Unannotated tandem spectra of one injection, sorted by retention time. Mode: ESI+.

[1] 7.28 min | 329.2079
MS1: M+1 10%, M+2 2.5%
m/z = 60.057,70.066,98.987,112.089,114.105,115.092,116.072,127.092,130.104,140.084,152.088,155.089,158.098,175.126,212.152,215.120,250.175,255.155,272.185,294.171,312.176,329.208
Height = 18,73,36,13,12,5,29,61,7,5,7,28,16,100,5,21,5,23,9,7,21,53

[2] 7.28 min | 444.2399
m/z = 70.064,116.074,127.087,129.107,130.086,152.065,155.085,158.103,171.128,175.124,181.097,184.079,185.089,187.978,194.131,195.066,198.077,199.065,329.210,382.184,399.220,426.254
Height = 100,40,60,20,20,80,60,20,20,80,20,40,20,20,20,20,20,20,100,40,40,60

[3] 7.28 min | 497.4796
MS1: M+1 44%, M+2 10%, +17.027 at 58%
m/z = 69.943,70.075,77.954,86.105,91.068,129.106,151.899,155.089,181.075,193.066,213.136,213.846,226.161,242.806,243.918,244.183,293.212,306.919,346.161,349.046,352.898,362.915
Height = 50,50,50,50,50,50,50,50,50,50,100,50,100,50,50,50,50,50,50,50,50,50

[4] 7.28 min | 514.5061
m/z = 70.068,75.098,85.103,170.058,181.107,199.129,204.031,209.207,210.041,223.075,226.127,258.167,270.149,298.868,329.205,341.195,346.048,386.087,398.737,412.235,421.264,440.098
Height = 100,20,20,20,20,20,20,20,20,20,20,20,40,20,20,20,20,20,20,20,20,40

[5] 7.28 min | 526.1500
m/z = 70.071,86.100,89.998,130.054,170.027,177.032,184.037,204.035,205.014,211.034,213.132,221.041,231.048,235.032,248.037,258.870,297.073,301.232,305.051,397.097,451.101,465.991
Height = 33,67,33,33,33,33,33,67,33,67,33,33,67,67,33,33,100,67,100,100,100,67

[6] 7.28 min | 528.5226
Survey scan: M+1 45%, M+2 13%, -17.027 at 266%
m/z = 68.067,137.982,143.946,198.966,203.213,213.103,223.224,230.126,231.099,253.841,278.993,306.017,330.208,333.087,358.131,360.158,363.202,388.959,469.203,472.240,473.145,506.211
Height = 50,50,50,50,50,50,50,100,50,50,50,50,50,50,50,50,50,50,50,50,50,50

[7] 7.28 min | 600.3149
m/z = 70.066,84.087,85.885,111.054,149.097,167.129,188.070,195.116,203.111,211.042,274.113,275.029,300.164,307.045,322.089,326.696,330.878,340.090,344.036,397.215,503.268,600.313
Height = 5,5,5,5,5,5,5,11,11,21,5,5,21,5,5,5,5,16,5,62,16,100

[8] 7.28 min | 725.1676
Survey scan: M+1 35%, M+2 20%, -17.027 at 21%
m/z = 53.061,54.056,86.097,101.993,104.112,125.006,136.068,141.957,184.081,206.169,230.181,242.771,250.102,315.869,344.070,355.924,362.038,386.070,397.231,600.327,710.655,725.171
Height = 2,2,5,2,2,2,2,2,100,2,2,2,2,2,2,2,2,5,5,5,5,7

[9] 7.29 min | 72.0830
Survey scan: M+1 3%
m/z = 42.033,43.060,44.048,46.751,46.968,48.930,49.596,49.871,54.311,54.570,55.100,55.257,55.375,55.928,56.174,56.489,57.057,57.443,58.000,64.013,69.468,72.084
Height = 100,29,33,33,29,29,33,33,33,29,29,29,29,33,29,29,33,29,29,33,33,67

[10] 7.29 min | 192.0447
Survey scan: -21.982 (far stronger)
m/z = 42.035,44.052,56.049,57.059,58.995,70.068,72.083,73.015,82.063,84.045,85.012,86.993,88.043,91.058,100.027,100.990,105.004,112.995,119.051,122.049,128.017,146.031
Height = 6,4,4,4,13,6,100,4,2,6,2,8,4,2,18,2,4,2,6,2,6,6

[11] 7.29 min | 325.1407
m/z = 46.066,56.050,67.032,69.035,70.066,72.082,77.890,83.061,84.083,85.011,97.031,98.033,110.074,112.054,113.055,131.055,138.072,156.084,170.067,181.063,214.114,308.204
Height = 3,3,3,7,3,100,3,3,3,3,94,7,43,59,72,7,7,69,40,7,7,7

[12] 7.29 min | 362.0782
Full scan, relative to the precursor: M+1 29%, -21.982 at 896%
m/z = 70.066,74.060,84.084,86.100,95.012,97.030,123.054,129.109,136.927,147.093,152.034,167.049,170.063,177.078,195.080,210.069,221.062,233.030,247.986,251.079,278.092,296.092
Height = 44,29,29,29,29,29,29,29,29,44,73,29,29,44,100,29,99,29,29,29,44,59

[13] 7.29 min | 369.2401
m/z = 70.064,72.083,82.900,84.083,112.056,129.112,135.060,136.040,154.101,157.117,185.093,186.117,191.100,204.218,209.158,213.136,233.206,234.986,237.135,254.170,352.217,369.237
Height = 67,33,33,67,67,33,33,33,33,67,33,33,33,33,33,100,33,33,33,100,100,100

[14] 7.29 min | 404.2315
m/z = 72.084,84.084,129.075,130.091,139.052,142.034,142.856,147.115,152.949,172.847,179.789,182.994,185.885,195.053,210.903,212.113,213.095,240.105,254.168,333.190,386.222,387.215
Height = 50,75,50,50,25,25,25,75,25,25,25,25,25,25,25,50,50,50,50,50,100,75

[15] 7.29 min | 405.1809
m/z = 78.890,84.049,97.032,98.064,101.076,102.062,113.041,114.936,129.072,130.051,144.999,147.074,148.117,149.967,158.071,175.126,195.090,202.881,241.097,259.101,306.120,386.209
Height = 33,100,67,33,33,67,33,67,67,33,33,33,33,33,33,67,67,33,67,67,67,67

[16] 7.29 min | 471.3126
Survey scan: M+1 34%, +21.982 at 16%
m/z = 50.952,70.070,72.082,83.917,84.047,101.074,110.074,112.050,125.077,126.059,130.051,157.062,167.111,225.099,227.108,273.118,325.232,372.238,374.174,387.126,428.061,471.312
Height = 3,3,100,3,3,3,7,3,3,3,7,3,3,10,7,10,7,7,7,7,7,16

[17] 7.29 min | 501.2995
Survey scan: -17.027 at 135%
m/z = 70.070,72.084,74.923,89.107,112.090,116.072,130.154,136.060,144.007,155.085,170.804,208.062,226.127,245.038,254.179,263.800,278.979,289.879,330.091,334.148,354.089,501.302
Height = 6,6,6,6,11,6,6,6,6,11,6,6,6,6,11,6,6,6,6,6,6,100

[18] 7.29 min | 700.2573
m/z = 56.004,66.940,146.106,310.188,325.767,327.347,335.899,338.915,362.075,373.147,374.965,386.178,416.679,423.074,429.472,431.327,444.445,457.319,487.314,501.306,510.298,700.252
Height = 9,9,9,9,9,9,9,9,9,9,9,9,9,9,9,9,9,19,9,19,19,100

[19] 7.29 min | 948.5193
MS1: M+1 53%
m/z = 132.853,156.053,206.207,222.136,255.170,282.963,302.179,304.080,311.065,354.227,362.075,378.227,384.912,389.685,403.135,409.248,414.235,419.077,465.988,700.345,931.539,948.524
Height = 1,1,1,1,1,1,1,1,1,1,1,1,1,1,2,1,1,1,1,2,2,100

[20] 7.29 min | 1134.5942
m/z = 70.068,87.873,98.909,233.941,268.733,272.172,275.840,289.298,403.147,411.061,430.312,470.251,471.248,488.255,497.283,508.483,532.750,568.352,569.331,948.511,948.789,949.048
Height = 10,10,10,10,10,19,10,19,10,10,10,10,10,19,10,10,10,10,10,100,19,19

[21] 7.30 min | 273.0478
m/z = 60.054,70.066,71.072,83.049,110.976,114.136,121.031,125.992,129.857,140.128,186.019,207.054,217.883,223.130,223.943,224.956,225.895,226.087,226.283,226.977,227.757,245.087
Height = 33,100,33,33,33,33,33,33,33,33,67,33,33,33,67,33,100,33,67,67,33,33

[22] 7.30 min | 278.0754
m/z = 57.034,61.032,69.035,73.031,76.024,81.035,84.049,85.031,91.042,97.031,98.986,109.031,115.045,116.013,122.066,127.041,130.054,145.055,195.847
Height = 5,2,6,2,2,2,2,46,8,10,100,5,2,6,2,6,2,5,2

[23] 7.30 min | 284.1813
m/z = 69.034,70.068,81.037,84.082,85.029,86.099,89.068,96.048,98.061,98.989,108.050,109.036,110.076,124.040,126.056,127.038,130.093,136.065,139.130,142.061,168.075,206.034
Height = 20,40,20,40,60,40,20,20,40,40,60,40,100,60,60,40,20,100,20,20,60,40

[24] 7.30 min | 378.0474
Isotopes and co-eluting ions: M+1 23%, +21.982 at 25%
m/z = 70.070,74.064,81.048,84.083,86.123,88.005,97.037,122.076,123.078,124.017,130.048,135.088,136.067,145.061,147.096,152.053,155.115,166.086,179.110,181.046,211.036,223.146
Height = 33,33,67,67,33,33,67,100,33,33,33,100,33,33,33,33,33,33,100,33,33,33

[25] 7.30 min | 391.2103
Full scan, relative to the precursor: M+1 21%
m/z = 57.070,60.046,71.087,74.971,84.085,105.071,112.065,113.074,127.038,129.071,130.070,131.061,148.058,149.029,199.115,203.107,227.121,244.153,245.085,262.166,287.153,391.210
Height = 12,6,18,6,6,6,6,6,6,6,12,6,6,100,12,12,24,24,12,30,12,40

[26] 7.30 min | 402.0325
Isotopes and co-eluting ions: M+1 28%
m/z = 97.031,112.052,115.090,123.064,126.138,129.109,136.060,137.062,142.034,145.053,149.032,187.129,190.033,226.072,251.103,262.173,269.981,287.987,315.201,316.982,330.955,331.210
Height = 33,33,33,33,33,33,33,33,33,33,33,33,33,67,33,33,33,100,33,33,33,67

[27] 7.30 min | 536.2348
m/z = 60.952,123.054,129.069,136.068,145.950,147.064,198.097,201.123,221.090,223.071,243.126,258.073,263.111,265.041,266.161,281.061,341.034,367.080,407.192,415.054,503.123,518.256
Height = 12,12,12,12,12,36,12,12,36,24,12,12,12,12,12,100,24,24,24,61,36,24

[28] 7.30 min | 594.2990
m/z = 60.989,70.071,147.067,159.082,175.126,213.054,254.152,259.155,276.184,281.054,317.012,334.112,373.199,374.174,391.210,422.032,430.676,443.291,454.031,479.263,576.293,594.296
Height = 3,3,6,3,3,3,6,3,3,3,3,3,3,3,12,3,3,3,3,18,6,100

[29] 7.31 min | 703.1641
m/z = 87.103,152.069,155.942,184.050,241.887,247.042,273.279,275.782,310.735,341.203,348.091,364.087,365.072,391.210,418.969,424.194,457.677,467.002,473.475,479.257,496.791,594.299
Height = 20,20,20,20,20,20,20,20,20,20,40,60,20,40,20,20,20,20,20,20,20,100

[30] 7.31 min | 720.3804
m/z = 51.928,124.106,160.007,174.090,195.124,233.056,243.115,385.215,404.144,438.208,456.193,457.097,464.894,474.167,480.766,494.151,499.351,541.525,546.047,565.040,703.346,703.849
Height = 50,50,50,50,50,50,50,50,50,50,50,50,50,50,50,50,50,50,50,50,100,100

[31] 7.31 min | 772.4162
m/z = 66.079,72.905,103.860,209.207,295.148,315.775,336.284,368.118,396.165,475.986,512.294,568.841,587.058,610.858,630.355,642.847,663.340,663.542,674.805,682.350,720.411,720.897
Height = 50,43,50,50,50,50,50,50,50,50,50,50,50,50,50,50,50,50,50,50,100,50

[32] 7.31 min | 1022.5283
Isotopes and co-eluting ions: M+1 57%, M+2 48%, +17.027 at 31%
m/z = 112.941,230.954,269.780,270.279,279.773,364.406,466.107,549.346,592.396,612.346,673.659,682.009,689.343,706.021,706.167,725.315,739.349,754.308,763.103,772.421,969.332,973.923
Height = 50,50,50,50,100,50,50,50,50,50,50,50,50,50,50,50,50,50,50,100,100,100

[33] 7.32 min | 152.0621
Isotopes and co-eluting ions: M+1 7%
m/z = 44.020,54.991,55.952,56.072,60.051,61.900,68.058,68.900,69.064,72.911,77.042,80.030,81.065,82.042,90.030,104.060,106.073,107.075,110.037,134.064,135.033,147.146
Height = 17,20,17,17,17,17,17,17,17,17,20,20,20,40,20,20,40,80,40,20,100,20

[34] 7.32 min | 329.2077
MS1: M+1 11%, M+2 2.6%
m/z = 60.055,70.065,72.083,98.987,100.053,112.090,114.106,115.087,116.077,127.090,130.104,140.086,152.086,155.089,158.096,175.124,185.112,215.121,255.153,294.166,312.184,329.208
Height = 10,99,5,17,8,12,10,11,15,76,9,8,10,15,15,100,5,13,23,6,22,61

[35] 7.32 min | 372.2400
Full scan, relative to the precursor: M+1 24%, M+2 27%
m/z = 46.067,60.890,70.064,84.080,86.959,97.032,110.076,113.977,123.061,124.056,129.102,130.043,135.038,136.068,137.069,152.062,163.045,178.084,208.151,226.161,244.139,372.236
Height = 2,5,5,7,2,7,5,2,9,2,7,2,7,2,2,100,7,5,5,5,12,5

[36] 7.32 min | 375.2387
m/z = 43.996,46.063,60.079,70.064,71.046,72.933,84.083,115.090,116.072,120.092,123.143,130.091,158.096,159.080,187.081,189.170,244.146,260.170,330.152,357.235,358.179,375.243
Height = 11,11,11,11,11,11,21,21,11,11,21,21,21,32,21,21,21,21,21,21,21,100

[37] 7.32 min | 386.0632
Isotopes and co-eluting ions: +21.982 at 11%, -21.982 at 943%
m/z = 70.069,76.022,86.095,98.093,112.086,119.011,120.968,125.064,134.038,135.031,136.072,137.065,156.051,169.088,174.045,184.123,190.033,193.879,197.115,200.130,235.015,375.238
Height = 10,5,5,5,5,57,66,5,5,5,10,5,5,5,100,5,5,5,10,5,10,10

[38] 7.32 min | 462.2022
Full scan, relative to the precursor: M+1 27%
m/z = 44.049,51.040,70.069,73.045,86.093,88.043,134.050,136.068,205.097,212.114,213.099,230.115,240.107,241.092,287.987,311.147,329.160,341.021,386.236,402.025,429.120,444.206
Height = 15,15,15,30,15,15,30,30,45,60,30,30,60,30,30,30,30,100,30,30,30,30

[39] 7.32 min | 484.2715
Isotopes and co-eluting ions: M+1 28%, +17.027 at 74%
m/z = 116.074,123.054,141.104,152.060,158.023,177.043,179.053,183.131,200.156,205.087,212.122,213.101,223.090,224.052,227.128,255.123,272.142,291.962,292.113,424.026,467.245,484.276
Height = 9,9,9,18,9,9,9,18,9,9,9,9,9,9,9,18,65,18,18,18,18,100

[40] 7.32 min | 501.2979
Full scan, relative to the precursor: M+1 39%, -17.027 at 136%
m/z = 70.065,110.011,129.107,143.103,157.113,167.100,202.141,206.264,207.169,237.137,242.067,251.241,265.073,266.126,272.137,279.000,291.065,332.055,346.041,351.150,483.290,484.263
Height = 14,14,14,14,41,14,14,14,14,14,14,14,14,14,14,14,14,14,14,14,41,100

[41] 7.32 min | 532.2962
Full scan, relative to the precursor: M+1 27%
m/z = 55.017,70.066,86.103,88.104,89.933,101.932,105.002,115.022,129.109,143.022,184.083,185.077,187.083,195.088,205.095,212.120,239.156,257.166,329.221,404.194,501.309,532.293
Height = 6,6,6,6,6,6,6,12,6,30,6,6,6,6,6,6,12,12,12,12,24,100

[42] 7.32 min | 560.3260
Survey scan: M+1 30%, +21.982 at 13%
m/z = 46.069,84.084,97.034,115.072,126.064,129.112,136.060,155.090,172.078,175.124,200.146,214.122,240.129,254.865,257.175,259.121,276.160,285.166,347.200,418.250,456.229,543.276
Height = 33,33,33,33,33,67,67,33,33,33,100,100,33,33,33,33,100,100,67,67,67,100

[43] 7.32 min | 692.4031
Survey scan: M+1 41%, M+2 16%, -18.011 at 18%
m/z = 45.041,70.064,86.100,114.120,148.957,201.107,221.849,253.132,259.103,261.116,274.113,286.154,328.895,386.074,393.872,402.019,423.951,439.182,450.850,523.053,560.316,692.405
Height = 6,6,11,6,6,6,6,6,6,6,6,6,6,6,6,6,6,6,6,6,17,100

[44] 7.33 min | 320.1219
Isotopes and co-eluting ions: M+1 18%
m/z = 70.030,84.047,85.976,88.046,99.057,100.040,102.046,116.022,127.062,130.059,145.065,145.960,148.066,155.019,173.057,177.957,183.013,189.033,190.235,191.980,195.041,201.022
Height = 20,60,20,40,40,20,20,20,20,40,20,100,20,20,20,40,20,20,20,40,20,40

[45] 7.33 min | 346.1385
m/z = 70.068,83.897,84.079,93.082,98.987,119.013,120.971,123.069,129.112,134.038,136.070,139.032,142.953,145.070,147.081,147.935,153.057,158.092,181.054,209.134,213.093,249.081
Height = 100,3,3,3,16,10,13,3,3,25,6,3,3,3,3,3,3,3,6,6,6,10

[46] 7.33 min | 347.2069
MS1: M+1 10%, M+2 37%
m/z = 70.067,72.082,84.085,89.074,98.986,100.039,110.080,111.048,112.041,114.060,115.038,119.010,120.976,129.106,130.087,134.038,135.041,136.060,157.064,170.003,200.144,267.054
Height = 61,30,46,15,46,15,15,15,15,15,15,30,15,100,15,30,46,30,30,30,30,30

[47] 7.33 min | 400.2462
m/z = 70.065,97.030,98.037,102.059,103.061,127.089,136.064,137.065,146.038,155.089,175.119,187.116,196.965,197.113,225.103,229.132,250.107,251.108,254.161,267.116,329.198,383.213
Height = 14,51,28,50,14,21,56,28,14,14,14,14,21,14,14,21,55,100,14,14,35,21

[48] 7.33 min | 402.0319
m/z = 72.083,84.082,87.877,104.869,112.058,119.947,129.101,136.067,137.074,145.060,167.107,173.210,183.932,184.823,198.951,230.111,238.967,250.069,287.987,329.208,365.999,400.238
Height = 67,33,33,33,33,33,33,33,33,33,33,33,33,33,33,33,33,33,100,67,67,67

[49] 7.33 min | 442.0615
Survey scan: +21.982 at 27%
m/z = 63.034,70.063,92.968,97.034,106.055,129.103,130.051,136.064,152.062,204.082,213.095,217.104,230.154,250.093,262.150,274.163,281.004,288.057,292.109,293.001,310.000,344.057
Height = 4,4,4,12,4,4,4,4,100,4,4,4,4,4,4,8,4,4,4,4,4,4

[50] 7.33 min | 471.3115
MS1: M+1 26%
m/z = 58.999,70.067,72.083,72.901,85.087,110.066,111.094,112.053,123.061,147.084,152.069,154.021,167.944,170.060,173.090,208.066,225.095,237.101,255.108,273.126,372.238,471.316
Height = 3,3,100,3,3,3,3,3,6,3,3,3,3,3,3,9,12,6,6,6,6,34

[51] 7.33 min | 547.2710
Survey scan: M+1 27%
m/z = 70.068,72.079,77.971,130.090,144.071,152.060,158.101,175.126,182.043,184.079,206.111,213.118,225.114,226.140,259.146,355.127,471.304,485.235,503.240,517.259,529.262,547.267
Height = 2,1,1,1,1,1,2,4,1,2,1,1,1,1,3,2,2,2,2,2,2,100

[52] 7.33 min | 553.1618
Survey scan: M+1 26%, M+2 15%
m/z = 112.055,156.081,158.091,165.811,179.050,197.238,200.910,211.024,258.068,277.051,292.054,305.054,355.085,380.075,453.140,455.110,478.123,509.128,536.136,545.624,547.267,553.157
Height = 15,8,8,8,8,8,8,15,23,15,15,23,15,15,15,38,15,23,23,15,76,100

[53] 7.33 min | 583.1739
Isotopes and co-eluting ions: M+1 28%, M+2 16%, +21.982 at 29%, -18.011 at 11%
m/z = 130.053,211.028,231.052,235.030,244.096,258.064,265.039,277.063,278.093,304.058,307.065,355.090,362.054,379.092,409.092,416.054,436.116,437.114,454.124,491.110,508.136,565.167
Height = 16,67,46,20,12,12,12,12,16,12,25,32,20,43,16,16,16,16,100,25,89,30

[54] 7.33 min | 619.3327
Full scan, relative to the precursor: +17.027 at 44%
m/z = 129.101,140.083,211.032,224.054,231.050,276.144,276.347,306.088,322.019,323.299,326.158,330.058,342.669,351.102,354.828,355.085,454.130,484.261,491.104,508.142,583.183,619.339
Height = 9,9,9,9,17,9,9,9,9,9,9,9,9,9,9,9,26,17,17,26,26,100

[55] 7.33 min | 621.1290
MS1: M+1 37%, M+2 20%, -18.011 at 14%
m/z = 153.854,222.123,231.968,249.123,260.020,268.141,281.936,312.167,314.022,323.165,330.130,340.910,348.018,349.269,363.090,367.358,378.012,389.372,408.330,492.079,619.339,621.131
Height = 9,9,9,9,9,9,9,9,9,9,9,9,18,9,9,9,9,9,9,18,18,100

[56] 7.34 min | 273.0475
m/z = 57.071,61.927,70.065,71.070,72.081,75.028,76.025,83.050,84.044,85.030,87.030,93.035,97.038,98.099,98.991,110.977,115.039,116.077,121.036,125.989,129.056,172.006
Height = 20,20,100,20,20,20,40,20,40,40,20,20,40,20,20,40,20,40,20,20,20,40

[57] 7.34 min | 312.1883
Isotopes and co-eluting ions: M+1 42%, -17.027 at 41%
m/z = 58.063,60.054,70.070,72.082,74.092,84.044,97.030,104.061,110.073,112.086,122.065,127.075,129.066,135.064,138.069,140.075,145.989,156.085,162.079,164.125,175.124,178.991
Height = 33,33,33,33,33,67,33,33,100,33,33,33,33,33,33,33,33,33,33,33,67,33

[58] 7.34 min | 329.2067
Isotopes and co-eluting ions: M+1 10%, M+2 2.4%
m/z = 60.057,70.067,72.083,98.987,100.056,112.087,114.105,116.077,127.089,130.101,140.085,152.093,155.091,158.098,175.124,212.145,215.129,255.153,293.181,295.148,312.177,329.209
Height = 16,100,5,19,5,7,22,22,50,11,9,7,28,21,99,8,14,25,8,7,10,62

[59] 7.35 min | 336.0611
m/z = 70.067,84.046,97.030,98.039,114.107,123.066,124.040,126.057,127.094,129.858,130.103,133.062,138.061,155.084,157.064,158.105,169.116,175.122,215.123,272.174,312.184,329.211
Height = 20,54,65,7,13,7,100,49,13,7,7,20,7,20,13,13,13,20,13,13,13,27

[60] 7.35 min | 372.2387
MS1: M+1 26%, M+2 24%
m/z = 70.067,84.083,86.101,97.030,98.983,101.063,103.863,111.042,123.061,124.047,126.055,129.106,130.053,136.070,147.078,151.086,163.043,166.948,226.153,227.109,244.135,372.242
Height = 93,56,14,28,14,14,28,14,42,28,14,28,28,14,42,14,28,14,28,28,100,42

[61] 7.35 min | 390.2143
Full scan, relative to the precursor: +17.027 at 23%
m/z = 71.087,84.083,86.052,101.110,122.074,129.106,130.058,147.085,153.058,186.129,188.943,201.997,204.140,209.099,211.180,222.130,226.119,229.128,244.124,258.796,261.152,372.212
Height = 25,100,25,25,25,100,50,50,25,25,25,50,25,25,25,25,25,25,25,25,50,100

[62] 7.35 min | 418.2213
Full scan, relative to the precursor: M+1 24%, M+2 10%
m/z = 70.068,84.082,102.056,115.087,116.076,124.061,128.072,129.111,136.067,145.036,147.117,158.112,172.076,175.130,215.119,227.105,269.134,287.142,289.174,344.177,401.200,418.224
Height = 12,12,12,12,12,6,6,6,6,6,6,6,6,18,12,12,24,12,18,12,18,100

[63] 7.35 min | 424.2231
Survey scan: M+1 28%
m/z = 70.064,97.031,102.056,127.091,129.104,134.040,140.918,157.893,158.068,175.128,185.116,186.897,197.064,198.947,199.947,200.932,262.157,274.170,286.157,304.169,418.222,424.224
Height = 19,19,19,9,9,9,9,9,9,19,9,9,9,9,9,9,19,19,19,100,19,28

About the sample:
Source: Homo sapiens
Mass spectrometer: ABI Sciex 6600 TripleTOF
Genotype: wild type
Strain: MCF-7
Material: breast cancer cells
Sample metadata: chromatography: Reversed phase; ACQUITY UPLC BEH Amide (100 x 2.1mm,1.7um); treatment: Wild-type; sample source: MCF-7 cell
Study: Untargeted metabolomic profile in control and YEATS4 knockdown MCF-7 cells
